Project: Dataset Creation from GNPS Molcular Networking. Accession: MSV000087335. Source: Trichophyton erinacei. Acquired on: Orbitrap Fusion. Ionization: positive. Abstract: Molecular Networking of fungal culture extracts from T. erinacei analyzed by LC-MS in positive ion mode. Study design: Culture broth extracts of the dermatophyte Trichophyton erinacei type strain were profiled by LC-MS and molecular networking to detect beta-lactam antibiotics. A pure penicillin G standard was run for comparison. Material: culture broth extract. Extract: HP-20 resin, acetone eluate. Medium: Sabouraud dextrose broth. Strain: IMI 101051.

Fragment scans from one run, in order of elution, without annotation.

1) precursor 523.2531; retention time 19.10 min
196.090 43
197.070 22
198.135 36
236.113 49
253.100 25
254.076 44
266.051 110
309.172 203
310.123 92
322.171 495
323.190 107
387.223 22
399.095 21
437.167 72
438.182 23
449.195 36
453.205 100
454.253 125
455.220 992
456.194 194
467.172 999
468.177 320
469.393 31
479.322 44
480.185 29
481.162 54
487.359 58
495.248 123
496.134 38
504.405 27
505.280 375
506.227 98
507.147 27

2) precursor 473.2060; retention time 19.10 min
214.142 31
258.060 20
259.123 22
327.146 103
387.155 100
388.084 24
399.150 30
403.148 28
404.187 20
405.148 61
417.140 53
454.332 33
455.219 999
456.179 294

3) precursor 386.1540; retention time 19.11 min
340.116 747
341.106 221
358.127 999
359.087 263

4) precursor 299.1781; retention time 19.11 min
157.079 82
161.100 124
185.170 58
187.162 97
189.169 59
197.106 92
201.160 93
203.116 70
211.207 104
213.102 95
215.197 93
217.202 579
218.081 124
219.118 63
225.201 404
226.258 129
227.088 72
229.150 102
239.183 245
241.218 162
242.199 76
243.178 172
252.059 177
253.146 423
254.183 133
255.110 124
256.103 77
257.183 390
263.185 128
269.046 63
270.087 126
271.165 692
272.146 165
280.213 233
281.177 999
282.088 149

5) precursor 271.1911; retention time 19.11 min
109.144 58
121.077 67
133.114 85
147.048 106
148.973 87
157.202 64
159.117 145
159.915 55
161.128 151
162.946 67
171.147 56
173.120 174
175.100 105
183.072 76
185.045 92
187.159 102
197.140 155
199.256 74
200.153 55
201.139 227
210.971 84
213.215 170
215.193 252
216.045 76
224.191 74
225.052 121
226.102 88
227.165 177
228.214 85
229.139 236
242.280 62
243.163 225
244.092 103
253.222 999
254.101 209
255.991 87

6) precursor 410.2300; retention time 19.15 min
133.055 120
161.116 75
213.116 64
215.163 85
225.176 87
237.227 150
239.143 69
245.168 99
253.198 353
258.996 129
266.148 66
267.247 99
269.967 228
278.124 131
279.095 132
299.149 142
301.322 64
307.187 75
308.038 111
317.227 165
320.031 70
324.192 113
326.090 462
326.975 399
328.083 87
335.180 999
336.074 215
345.077 68
346.177 116
347.070 120
364.373 95
367.026 71
382.174 106
383.062 215
392.290 182
393.128 634

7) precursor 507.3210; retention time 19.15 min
193.080 30
211.269 91
239.153 29
263.159 24
305.222 23
317.270 26
323.190 60
347.204 23
435.321 40
453.329 158
470.366 22
471.335 504
488.389 78
489.303 999
490.131 64

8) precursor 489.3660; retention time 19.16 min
155.138 23
163.111 20
193.142 34
211.172 62
221.215 48
227.207 27
239.182 26
245.197 28
263.161 26
281.213 25
301.172 28
307.237 21
317.266 42
319.268 44
323.171 28
329.154 25
331.261 32
359.230 116
373.271 22
403.168 27
417.289 31
435.296 152
453.236 385
470.229 68
471.352 999
472.453 109

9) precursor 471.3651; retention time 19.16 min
155.101 23
163.123 83
165.078 42
199.137 23
203.061 37
209.127 27
211.204 31
259.093 31
264.998 24
283.277 35
284.121 40
299.327 25
301.297 52
302.246 28
313.122 21
315.166 29
329.311 27
331.158 24
339.077 23
349.134 26
367.167 28
371.448 30
385.320 107
386.316 32
399.205 32
417.209 22
435.268 178
436.256 45
444.185 24
451.933 22
453.343 999
454.319 261

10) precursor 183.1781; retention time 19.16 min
70.068 61
127.091 104
138.094 798
139.152 67
155.142 999
156.127 70

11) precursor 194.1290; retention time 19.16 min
69.998 674
70.942 85
81.067 52
95.997 29
105.113 77
106.097 72
107.124 49
110.051 68
111.019 37
115.125 30
119.999 48
123.055 45
123.970 73
125.113 77
127.062 30
133.007 61
134.857 99
137.102 77
138.027 205
147.102 57
148.123 102
150.135 36
150.994 257
152.081 584
153.015 102
165.100 549
166.119 999
167.086 380
173.043 49
175.064 489
176.141 145
176.952 55
178.200 51
179.035 220
184.983 80
189.116 64

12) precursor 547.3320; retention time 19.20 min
226.282 41
277.203 44
279.137 401
291.155 192
309.125 61
321.216 41
322.306 42
347.210 43
362.232 44
363.223 472
364.125 61
375.254 110
377.281 56
387.453 46
389.250 59
395.228 35
428.990 37
435.309 107
441.375 56
443.136 37
448.258 46
458.221 98
483.231 45
485.114 67
501.072 71
502.135 83
504.356 57
511.133 51
518.255 73
519.371 59
520.125 87
521.434 36
528.467 73
529.341 999
530.402 438
531.331 157

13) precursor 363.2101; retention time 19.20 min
160.934 47
195.880 138
245.052 59
247.935 67
249.877 61
255.013 83
275.127 140
277.280 353
288.994 66
291.220 71
335.016 88
345.123 999
346.029 232
356.882 112
360.253 105

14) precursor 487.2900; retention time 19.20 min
161.032 36
232.971 32
287.162 30
317.176 77
331.257 29
337.215 32
356.175 41
371.066 29
372.104 64
381.128 42
393.148 42
397.149 32
401.169 46
412.252 33
414.133 30
416.294 29
423.235 32
430.049 59
433.715 34
440.263 73
441.341 216
442.133 127
443.300 74
444.151 51
445.898 50
450.245 33
451.215 171
456.484 30
457.305 44
458.196 767
459.196 676
460.188 164
467.420 50
468.215 356
469.215 999
470.184 165

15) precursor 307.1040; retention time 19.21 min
278.234 39
279.098 999
280.055 242
297.075 218
298.117 39

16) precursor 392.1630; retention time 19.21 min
279.049 61
307.107 999
308.049 231
324.148 29
325.071 116
326.073 50
374.127 40

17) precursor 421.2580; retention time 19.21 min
225.205 26
227.197 40
235.153 32
239.142 57
263.065 999
264.072 343
265.005 29
277.090 29
279.197 33
281.227 32
289.135 36
290.115 41
291.068 139
295.152 31
306.081 42
307.037 83
309.103 42
311.099 33
321.237 39
333.315 57
335.202 31
339.202 38
351.196 39
361.421 27
365.131 40
374.116 34
375.226 103
377.189 87
378.142 29
379.223 51
392.157 115
393.260 117
394.202 28
402.171 45
403.271 349
404.172 32

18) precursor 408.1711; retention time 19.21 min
263.046 157
264.056 25
281.051 23
291.091 999
292.071 114
309.077 366
310.110 50
362.158 914
363.131 151
390.132 354
391.239 54

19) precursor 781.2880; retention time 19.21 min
482.102 21
501.064 35
512.463 21
569.414 23
582.229 23
590.282 65
596.039 23
613.199 21
631.166 34
635.308 31
639.307 32
640.294 131
667.088 33
668.135 36
681.129 24
682.324 64
683.131 21
725.332 22
737.382 76
739.030 21
750.349 32
752.286 140
753.340 999
754.295 379
755.064 44
763.244 84
764.285 47

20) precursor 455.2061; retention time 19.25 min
130.049 38
157.068 56
158.078 28
181.170 26
184.210 26
185.157 57
198.118 106
214.140 65
240.137 28
241.070 163
242.093 150
243.058 29
253.293 66
254.138 868
255.076 153
266.008 28
310.225 59
322.108 150
338.040 34
369.071 208
370.136 72
381.065 175
382.119 30
385.262 65
386.149 144
387.162 999
388.121 195
395.358 28
399.106 511
400.201 178
410.231 51
413.062 55
427.266 226
428.156 140
437.179 899
438.198 237

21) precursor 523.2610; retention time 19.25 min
184.033 58
196.151 67
197.101 35
236.225 41
252.266 34
254.042 54
266.040 87
309.171 211
310.096 86
322.229 532
323.194 158
333.115 42
347.119 52
402.187 33
437.249 83
450.190 33
453.172 81
454.172 96
455.223 999
456.141 195
467.187 902
468.187 336
469.324 51
476.256 43
477.223 55
478.296 81
479.230 39
480.046 42
481.166 121
487.293 174
494.214 40
495.205 175
496.428 49
504.263 70
505.308 493
506.252 150

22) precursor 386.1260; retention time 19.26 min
339.397 23
340.121 768
341.099 245
342.076 21
357.147 49
358.111 999
359.061 325
359.906 22
367.265 28
369.200 25

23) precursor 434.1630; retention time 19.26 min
289.113 47
293.080 87
302.104 30
304.203 37
305.096 89
307.218 182
309.031 409
310.019 32
311.372 30
321.176 243
323.231 31
324.072 41
324.952 53
334.215 138
335.129 860
336.328 223
337.759 43
359.083 70
360.146 45
364.301 32
373.210 50
377.237 34
379.175 45
387.282 40
388.364 141
389.132 117
390.096 52
391.109 116
392.139 59
403.105 40
405.271 209
406.107 999
407.072 313
415.209 172
416.187 343
417.282 217

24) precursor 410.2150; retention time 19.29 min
158.032 51
181.187 86
221.204 54
234.086 39
251.185 46
252.029 46
253.264 85
256.213 37
261.956 70
278.174 37
280.109 81
288.163 43
289.327 59
291.094 91
293.201 85
293.881 87
295.114 36
296.883 54
317.178 83
326.138 604
327.093 145
331.273 63
335.250 999
336.332 122
338.176 54
342.208 44
350.242 69
364.127 148
365.135 115
367.306 120
381.255 98
382.144 209
383.395 108
392.290 469
393.070 205
395.143 50

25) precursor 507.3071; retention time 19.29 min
193.208 26
211.158 74
239.184 32
281.259 24
305.216 25
323.224 57
347.192 52
385.218 23
435.285 52
453.346 156
470.510 50
471.354 485
478.207 28
479.221 32
488.374 146
489.355 999
490.272 74

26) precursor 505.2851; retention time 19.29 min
227.158 35
264.989 40
277.117 37
279.181 36
297.036 32
306.042 28
311.999 36
328.210 30
357.203 29
376.144 80
379.093 31
389.116 42
393.277 72
406.358 28
416.708 36
419.219 53
423.168 31
424.370 28
433.315 42
451.230 115
456.329 22
457.332 31
459.130 70
460.111 97
461.069 31
462.138 86
469.404 302
473.263 25
475.210 35
477.139 261
478.184 54
487.319 999
488.307 148
490.388 27
493.201 31
497.140 22

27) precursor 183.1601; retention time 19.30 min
69.966 67
86.092 25
127.044 133
139.186 47
155.136 999
156.087 75

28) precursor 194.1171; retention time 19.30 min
68.049 62
70.012 808
81.048 86
98.120 198
105.074 258
109.083 81
123.044 163
124.153 97
125.138 125
125.982 71
133.159 100
134.033 58
135.138 103
137.130 73
138.022 387
139.006 62
147.068 77
148.106 82
149.095 145
150.130 245
151.096 434
152.101 539
152.941 159
162.942 60
165.111 812
166.069 999
166.987 539
175.139 815
176.104 140
177.070 126
179.196 351
180.174 199
185.200 66
188.024 66
189.048 128
190.203 54

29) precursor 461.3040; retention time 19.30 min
165.064 274
183.096 104
192.202 106
193.123 20
208.096 31
210.172 42
222.245 34
259.226 24
263.205 51
275.199 86
276.221 31
277.279 999
278.190 214
279.135 24
289.187 20
293.224 800
294.167 163
307.278 175
308.270 35
346.315 103
347.328 25
348.250 22
374.318 38
405.322 33
415.338 256
416.328 111
417.265 29
425.282 42
426.349 20
433.300 427
434.300 124
442.221 42
443.276 533
444.243 197

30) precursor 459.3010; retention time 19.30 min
245.281 35
250.995 42
280.007 36
300.167 39
303.221 54
311.087 58
313.252 42
315.228 62
317.379 61
319.285 46
328.123 54
331.194 91
347.011 79
359.217 107
371.282 42
375.138 75
378.951 41
387.174 61
389.122 47
393.093 39
395.388 44
397.209 96
400.166 47
403.251 37
405.175 68
411.268 69
413.247 138
414.177 130
416.393 61
423.290 212
430.118 54
431.211 337
432.161 267
441.291 999
442.225 459
442.894 66

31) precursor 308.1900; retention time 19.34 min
237.060 999
237.964 104
255.108 104
290.085 110

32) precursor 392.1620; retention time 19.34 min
279.112 54
307.054 999
308.067 223
324.101 136
324.985 110
325.968 23
374.185 70
375.123 21

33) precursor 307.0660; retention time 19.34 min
195.228 43
247.131 99
251.012 50
278.074 112
279.050 999
280.025 129
289.114 53
297.063 216
298.018 20

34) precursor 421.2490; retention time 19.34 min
197.158 60
227.108 95
239.219 180
261.241 71
261.994 65
263.049 999
264.014 359
265.052 80
291.159 67
292.170 74
293.194 67
295.320 84
297.284 66
305.194 68
306.049 70
307.155 135
308.047 83
313.179 78
325.095 70
347.204 116
350.149 62
351.187 105
361.214 78
365.247 143
374.135 58
375.146 143
376.071 97
377.199 142
378.140 56
379.199 84
392.158 103
393.182 274
394.175 76
402.095 178
403.279 959
404.250 96

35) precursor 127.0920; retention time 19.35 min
70.054 359
71.054 53
82.083 999
86.049 36
98.016 129
109.065 23

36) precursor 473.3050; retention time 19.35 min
155.130 24
211.171 29
265.249 23
303.263 26
331.229 24
347.184 22
351.322 27
360.161 27
369.309 60
375.314 40
387.275 70
397.190 37
401.388 24
410.153 25
419.238 43
426.202 21
427.197 31
428.203 31
429.238 28
430.333 31
437.320 318
438.194 97
441.899 31
444.290 48
445.179 45
446.209 26
454.258 128
455.373 999
456.305 206

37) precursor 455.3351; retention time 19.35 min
163.088 69
173.175 37
201.111 128
202.079 27
203.089 41
211.201 40
229.156 31
242.159 36
247.193 38
249.174 42
267.212 53
285.217 23
292.182 28
313.290 41
315.276 43
329.158 61
333.164 23
339.192 43
346.905 22
351.329 28
357.213 71
367.321 47
368.282 22
369.231 175
370.204 33
385.151 24
391.265 35
397.301 37
399.022 26
409.228 46
419.343 122
420.147 87
427.249 23
437.289 999
438.293 244
439.027 31

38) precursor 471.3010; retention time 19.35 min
197.115 35
221.031 41
239.139 39
253.007 35
267.010 51
283.101 45
285.066 28
300.991 40
311.155 37
329.237 56
331.354 43
335.254 28
339.014 29
341.090 31
356.279 36
361.115 47
367.198 50
371.215 36
385.220 76
386.303 76
389.294 43
407.297 44
409.428 64
410.133 36
423.125 31
425.193 50
426.138 76
427.146 38
435.254 100
436.270 94
441.203 29
443.268 107
444.285 74
453.280 999
454.217 562
454.846 63

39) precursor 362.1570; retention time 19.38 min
263.050 45
291.074 999
292.064 210
309.048 118
310.067 27
344.183 58

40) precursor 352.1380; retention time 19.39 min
238.059 97
256.072 178
306.138 585
307.109 87
324.166 999
325.114 142
